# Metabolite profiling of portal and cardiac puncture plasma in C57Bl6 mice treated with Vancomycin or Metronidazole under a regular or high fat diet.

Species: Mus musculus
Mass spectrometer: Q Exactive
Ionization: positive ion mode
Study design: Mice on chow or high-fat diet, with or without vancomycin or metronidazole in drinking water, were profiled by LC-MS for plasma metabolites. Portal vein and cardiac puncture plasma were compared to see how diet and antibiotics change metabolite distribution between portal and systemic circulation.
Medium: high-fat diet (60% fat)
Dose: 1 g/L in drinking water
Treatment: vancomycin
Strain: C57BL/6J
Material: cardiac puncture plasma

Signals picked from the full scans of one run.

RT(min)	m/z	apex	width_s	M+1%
7.81	151.096	2.5e5	2	-
7.81	165.987	1.1e6	4	-
7.81	128.106	1.8e5	4	-
7.81	603.281	1.8e5	2	-
7.82	502.326	3.9e5	2	-
7.82	150.013	5.4e5	5	-
7.82	130.082	2.9e5	5	-
7.83	86.096	1.2e6	4	-
7.83	560.289	1.1e6	3	28
7.83	511.391	1.9e5	2	-
7.83	88.039	7.1e5	3	-
7.84	508.337	9.2e5	4	-
7.84	478.326	5.5e5	4	36
7.84	423.272	2.5e5	1	-
7.84	510.389	4.7e5	4	-
7.84	124.333	2.0e5	4	-
7.84	160.089	1.9e5	3	-
7.85	124.082	9.1e5	4	-
7.85	465.283	4.9e5	4	53
7.85	765.980	4.0e5	2	-
7.85	509.341	2.6e5	2	-
7.85	124.999	1.8e5	3	-
7.85	777.979	2.3e5	4	125
7.86	541.365	3.1e5	3	-
7.86	86.096	9.5e5	2	-
7.86	245.148	3.0e5	3	-
7.86	640.378	1.9e5	1	-
7.87	602.279	6.6e5	8	-
7.87	556.276	3.4e5	4	-
7.87	766.482	2.7e5	2	-
7.87	599.435	2.5e5	2	-
7.88	540.362	1.0e6	4	-
7.88	207.206	2.6e5	2	-
7.88	120.101	1.5e6	3	6
7.88	508.373	1.2e6	4	36
7.88	586.305	6.3e5	8	38
7.89	116.106	4.6e5	4	-
7.89	162.075	2.4e5	19	-
7.90	90.976	4.8e5	4	-
7.90	81.017	3.2e5	28	-
